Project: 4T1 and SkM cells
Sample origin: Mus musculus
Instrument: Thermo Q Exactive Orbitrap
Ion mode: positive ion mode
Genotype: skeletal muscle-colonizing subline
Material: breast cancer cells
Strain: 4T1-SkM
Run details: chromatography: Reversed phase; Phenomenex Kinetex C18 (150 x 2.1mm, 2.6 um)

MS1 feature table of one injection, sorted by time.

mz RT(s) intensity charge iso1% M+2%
113.529 3 1.6e4 - - -
177.957 3 1.4e4 - - -
110.522 3 3.5e5 - - -
254.949 3 2.3e4 - - -
81.014 3 2.2e4 - - -
143.981 3 1.7e4 - - -
108.958 3 1.9e4 - - -
255.195 3 1.7e4 - - -
161.003 3 1.5e4 - - -
101.509 4 2.1e4 - - -
132.975 4 1.7e4 - - -
127.980 4 1.6e4 - - -
129.054 4 2.5e4 - - -
136.112 4 2.2e4 - - -
168.999 4 2.1e4 - - -
120.081 4 1.9e4 - - -
178.086 4 1.9e4 - - -
129.074 4 1.8e4 - - -
98.016 4 1.6e4 - - -
165.091 5 2.0e4 - - -
302.914 5 1.9e4 - - -
224.988 5 1.9e4 - - -
135.992 5 1.6e4 - - -
141.055 5 1.8e4 - - -
163.002 5 1.9e4 - - -
128.082 5 1.8e4 - - -
187.096 5 1.7e4 - - -
115.087 6 1.7e4 - - -
113.023 6 2.1e4 - - -
100.030 6 2.6e4 - - -
67.510 6 1.7e4 - - -
129.054 7 2.5e4 - - -
113.096 7 2.0e4 - - -
107.085 7 1.7e4 - - -
205.086 8 2.2e4 - - -
186.118 8 2.1e4 - - -
194.117 8 2.1e4 - - -
131.552 8 2.1e4 - - -
168.123 8 1.9e4 - - -
215.164 8 1.9e4 - - -
152.036 8 1.7e4 - - -
115.530 8 1.7e4 - - -
168.999 8 1.7e4 - - -
195.099 8 1.5e4 - - -
123.545 8 2.1e4 - - -
173.023 8 2.1e4 - - -
187.960 8 1.8e4 - - -
201.148 8 1.8e4 - - -
303.058 8 1.7e4 - - -
151.937 8 1.7e4 - - -
215.979 9 2.3e4 - - -
172.097 9 2.3e4 - - -
103.532 9 2.3e4 - - -
130.123 9 2.2e4 - - -
120.102 9 2.0e4 - - -
170.958 9 2.0e4 - - -
143.981 9 1.9e4 - - -
135.992 9 1.8e4 - - -
116.036 9 1.6e4 - - -
138.991 9 1.6e4 - - -
130.522 10 2.6e4 - - -
171.185 10 1.4e4 - - -
113.036 10 5.5e4 - - -
197.117 10 1.9e4 - - -
124.112 10 1.9e4 - - -
161.003 10 1.3e4 - - -
255.195 10 1.9e4 - - -
164.994 10 1.8e4 - - -
112.520 11 3.1e4 - - -
111.055 11 2.8e4 - - -
224.988 11 2.0e4 - - -
176.953 11 1.6e4 - - -
190.988 11 1.8e4 - - -
175.036 11 1.6e4 - - -
110.522 12 3.5e5 - - -
297.242 12 2.3e4 - - -
132.978 12 1.6e4 - - -
104.008 12 2.4e4 - - -
117.934 12 1.6e4 - - -
191.001 12 2.6e4 - - -
103.532 12 2.0e4 - - -
115.087 12 1.8e4 - - -
150.027 13 1.8e4 - - -
142.991 13 1.6e4 - - -
201.148 13 2.5e4 - - -
151.937 13 2.1e4 - - -
196.993 13 2.0e4 - - -
170.117 13 2.0e4 - - -
143.981 13 1.6e4 - - -
101.509 13 1.5e4 - - -
158.013 13 2.5e4 - - -
108.958 13 1.8e4 - - -
161.003 13 1.3e4 - - -
129.054 14 2.9e4 - - -
260.924 14 2.1e4 - - -
164.994 14 1.8e4 - - -
70.514 14 1.8e4 - - -
209.043 14 1.6e4 - - -
113.036 14 5.1e4 - - -
142.967 14 2.0e4 - - -
226.012 14 2.0e4 - - -
187.960 14 1.8e4 - - -
331.915 14 1.7e4 - - -
117.055 14 1.7e4 - - -
168.123 14 1.4e4 - - -
115.957 15 2.3e4 - - -
223.169 15 2.1e4 - - -
94.521 15 1.7e4 - - -
125.038 15 1.7e4 - - -
127.981 15 1.6e4 - - -
109.515 15 2.3e4 - - -
136.112 15 2.0e4 - - -
93.057 15 1.3e4 - - -
171.185 16 1.5e4 - - -
163.002 16 1.7e4 - - -
302.914 16 1.6e4 - - -
277.965 16 1.5e4 - - -
125.534 16 1.5e4 - - -
316.914 16 1.4e4 - - -
119.014 17 2.7e4 - - -
130.522 17 2.0e4 - - -
100.024 17 2.0e4 - - -
215.980 17 1.9e4 - - -
120.081 17 1.8e4 - - -
178.086 17 1.7e4 - - -
165.091 17 1.6e4 - - -
85.040 17 1.8e4 - - -
140.951 17 1.7e4 - - -
100.014 18 2.1e4 - - -
166.086 18 1.8e4 - - -
104.107 18 3.8e4 - - -
159.965 18 2.4e4 - - -
215.983 18 2.3e4 - - -
303.058 18 1.9e4 - - -
174.112 18 1.9e4 - - -
234.956 18 1.9e4 - - -
142.070 18 1.8e4 - - -
103.039 18 1.8e4 - - -
187.960 18 1.6e4 - - -
253.216 19 1.7e4 - - -
108.958 19 1.6e4 - - -
76.076 19 1.4e4 - - -
127.972 19 1.3e4 - - -
112.520 19 2.5e4 - - -
146.039 19 1.7e4 - - -
103.532 19 1.6e4 - - -
115.087 19 2.0e4 - - -
128.118 19 1.9e4 - - -
154.086 19 1.6e4 - - -
160.972 20 1.9e4 - - -
183.985 20 2.6e4 - - -
226.012 20 2.3e4 - - -
238.000 20 1.5e4 - - -
163.075 20 1.7e4 - - -
194.117 21 2.1e4 - - -
267.268 21 1.5e4 - - -
260.924 21 1.4e4 - - -
100.533 21 1.5e4 - - -
174.995 22 3.1e4 - - -
111.092 22 1.7e4 - - -
97.029 22 2.2e4 - - -
95.031 22 2.1e4 - - -
81.014 22 2.0e4 - - -
103.039 22 1.8e4 - - -
198.091 23 1.6e4 - - -
110.522 23 3.2e5 - - -
133.105 23 2.1e4 - - -
109.515 23 1.7e4 - - -
255.195 23 1.5e4 - - -
129.054 23 2.7e4 - - -
113.036 24 4.6e4 - - -
135.117 24 2.1e4 - - -
113.529 24 2.0e4 - - -
120.102 24 1.9e4 - - -
138.480 24 1.9e4 - - -
75.100 24 1.7e4 - - -
139.050 24 1.6e4 - - -
96.526 24 1.6e4 - - -
284.266 24 1.5e4 - - -
392.287 24 2.5e4 - - -
225.185 24 2.2e4 - - -
179.064 24 1.7e4 - - -
237.221 24 1.6e4 - - -
177.007 25 2.2e4 - - -
150.027 25 2.2e4 - - -
269.247 25 2.2e4 - - -
115.530 25 2.1e4 - - -
170.958 25 2.1e4 - - -
223.169 25 2.1e4 - - -
163.002 25 2.0e4 - - -
235.000 25 1.9e4 - - -
172.097 25 1.9e4 - - -
101.509 25 1.8e4 - - -
187.096 25 1.8e4 - - -
209.043 25 1.8e4 - - -
227.127 25 1.4e4 - - -
273.954 25 2.5e4 - - -
117.102 25 1.9e4 - - -
152.071 25 1.9e4 - - -
125.038 25 1.9e4 - - -
174.991 25 1.8e4 - - -
100.024 25 1.7e4 - - -
130.522 25 1.6e4 - - -
193.028 25 1.5e4 - - -
190.002 25 1.4e4 - - -
127.981 25 1.4e4 - - -
100.030 25 3.4e4 - - -
197.117 25 1.8e4 - - -
170.117 25 1.7e4 - - -
116.966 25 1.6e4 - - -
152.016 25 1.4e4 - - -
214.089 26 2.2e4 - - -
160.973 26 1.8e4 - - -
129.054 26 2.7e4 - - -
118.032 26 2.1e4 - - -
193.989 26 2.1e4 - - -
90.020 26 2.1e4 - - -
107.085 26 1.9e4 - - -
117.055 26 1.8e4 - - -
168.999 26 1.7e4 - - -
132.976 26 1.6e4 - - -
112.038 26 1.6e4 - - -
120.044 26 1.5e4 - - -
143.981 26 1.4e4 - - -
164.994 26 1.9e4 - - -
331.915 27 1.9e4 - - -
108.958 27 1.8e4 - - -
159.965 27 1.7e4 - - -
151.937 27 1.7e4 - - -
177.957 27 1.7e4 - - -
146.053 27 1.6e4 - - -
169.017 27 1.6e4 - - -
82.019 27 1.7e4 - - -
106.023 27 1.5e4 - - -
113.036 27 5.9e4 - - -
140.082 27 2.3e4 - - -
103.039 27 2.0e4 - - -
133.101 27 2.0e4 - - -
297.242 27 1.9e4 - - -
140.951 27 1.4e4 - - -
113.023 28 2.0e4 - - -
127.972 28 1.7e4 - - -
165.091 28 1.5e4 - - -
121.072 28 2.0e4 - - -
124.112 28 1.8e4 - - -
218.974 28 1.6e4 - - -
205.086 28 1.6e4 - - -
188.978 28 1.3e4 - - -
118.967 29 2.0e4 - - -
284.266 29 1.5e4 - - -
241.179 29 2.1e4 - - -
142.070 29 1.7e4 - - -
255.195 29 1.5e4 - - -
115.087 30 2.2e4 - - -
129.054 30 2.0e4 - - -
67.510 30 1.7e4 - - -
109.065 30 1.6e4 - - -
109.524 30 1.8e4 - - -
166.086 30 1.8e4 - - -
112.037 30 1.6e4 - - -
76.076 30 1.5e4 - - -
108.536 30 3.2e4 - - -
173.024 30 2.4e4 - - -
269.283 30 2.0e4 - - -
123.545 30 1.7e4 - - -
163.075 30 1.6e4 - - -
277.965 31 1.6e4 - - -
131.997 31 1.6e4 - - -
163.002 31 1.6e4 - - -
113.096 31 1.3e4 - - -
179.064 32 1.5e4 - - -
225.148 32 1.5e4 - - -
103.034 32 1.4e4 - - -
170.117 32 1.9e4 - - -
226.012 32 1.9e4 - - -
237.221 33 1.8e4 - - -
141.978 33 5.2e4 - - -
177.957 33 1.3e4 - - -
104.107 33 1.8e4 - - -
75.100 33 1.7e4 - - -
224.465 34 5.6e4 - - -
251.929 34 2.6e4 - - -
235.960 34 8.6e4 - - -
125.530 35 1.8e5 - - -
138.480 35 2.2e5 - - -
125.964 35 2.0e5 - - -
71.029 35 1.3e5 - - -
191.001 35 1.0e5 - - -
90.008 35 9.9e4 - - -
166.114 35 6.7e4 - - -
125.003 35 5.3e4 - - -
106.992 35 4.2e4 - - -
157.989 35 3.7e5 - - -
83.039 35 3.6e5 - - -
178.991 35 2.9e5 2 26 -
105.520 35 2.6e5 - - -
166.991 35 2.0e5 - - -
95.545 35 1.8e5 - - -
116.962 35 1.7e5 - - -
87.004 35 1.6e5 - - -
130.533 35 1.3e5 - - -
117.028 35 1.2e5 - - -
172.018 35 1.2e5 - - -
141.007 35 1.1e5 - - -
192.976 35 9.9e4 - - -
162.007 35 9.8e4 - - -
198.001 35 9.1e4 - - -
112.519 35 8.7e4 - - -
181.996 35 7.3e4 - - -
105.016 35 6.7e4 - - -
165.983 35 6.6e4 - - -
247.467 35 5.5e4 - - -
124.978 35 5.5e4 - - -
252.936 35 5.3e4 - - -
165.051 35 5.2e4 - - -
179.991 35 4.9e4 - - -
155.991 36 4.3e5 - - -
129.979 36 4.1e5 - - -
213.983 36 4.0e5 - - -
186.981 36 3.9e5 - - -
170.985 36 3.9e5 - - -
199.996 36 3.8e5 - - -
233.966 36 3.6e5 - - -
271.916 36 3.3e5 - - -
200.996 36 3.3e5 - - -
100.510 36 3.2e5 - - -
114.964 36 3.2e5 - - -
247.943 36 3.2e5 - - -
169.046 36 3.0e5 - - -
158.986 36 2.9e5 - - -
192.062 36 2.9e5 - - -
68.993 36 2.8e5 - - -
199.029 36 2.8e5 - - -
197.001 36 2.8e5 - - -
176.030 36 2.7e5 - - -
91.542 36 2.7e5 - - -
72.937 36 2.7e5 - - -
147.071 36 2.4e5 - - -
120.981 36 2.4e5 - - -
114.558 36 2.3e5 - - -
155.974 36 2.2e5 - - -
131.534 36 2.2e5 - - -
116.524 36 2.1e5 - - -
111.522 36 2.1e5 - - -
97.969 36 2.0e5 - - -
117.959 36 2.0e5 - - -
312.943 36 2.0e5 - - -
140.986 36 2.0e5 - - -
90.948 36 1.9e5 - - -
99.010 36 1.9e5 - - -
88.509 36 1.9e5 - - -
102.022 36 1.9e5 - - -
101.025 36 1.8e5 - - -
187.046 36 1.7e5 - - -
90.507 36 1.7e5 - - -
96.961 36 1.6e5 - - -
190.979 36 1.6e5 - - -
163.046 36 1.6e5 - - -
201.991 36 1.5e5 - - -
114.971 36 1.5e5 - - -
155.987 36 1.5e5 - - -
212.011 36 1.5e5 - - -
161.030 36 1.4e5 - - -
118.035 36 1.4e5 - - -
146.030 36 1.4e5 - - -
109.524 36 1.4e5 - - -
318.886 36 1.3e5 - - -
274.992 36 1.3e5 - - -
142.590 36 1.3e5 - - -
74.530 36 1.2e5 - - -
83.036 36 1.1e5 - - -
82.022 36 1.1e5 - - -
209.981 36 1.0e5 - - -
168.998 36 9.9e4 - - -
215.980 36 9.8e4 - - -
118.942 36 9.6e4 - - -
184.485 36 9.4e4 - - -
74.032 36 9.2e4 - - -
134.973 36 9.0e4 - - -
107.517 36 9.0e4 - - -
331.914 36 8.6e4 - - -
144.023 36 8.1e4 - - -
116.972 36 8.0e4 - - -
177.980 36 7.9e4 - - -
143.981 36 7.9e4 - - -
275.938 36 7.8e4 - - -
84.011 36 7.8e4 - - -
162.967 36 7.7e4 - - -
194.975 36 7.1e4 - - -
169.006 36 6.9e4 - - -
118.967 36 6.8e4 - - -
171.959 36 6.8e4 - - -
135.970 36 6.8e4 - - -
91.006 36 6.2e4 - - -
276.896 36 6.1e4 - - -
234.956 36 5.9e4 - - -
170.488 36 5.8e4 - - -
194.040 36 5.3e4 - - -
302.914 36 4.8e4 - - -
159.017 36 4.5e4 - - -
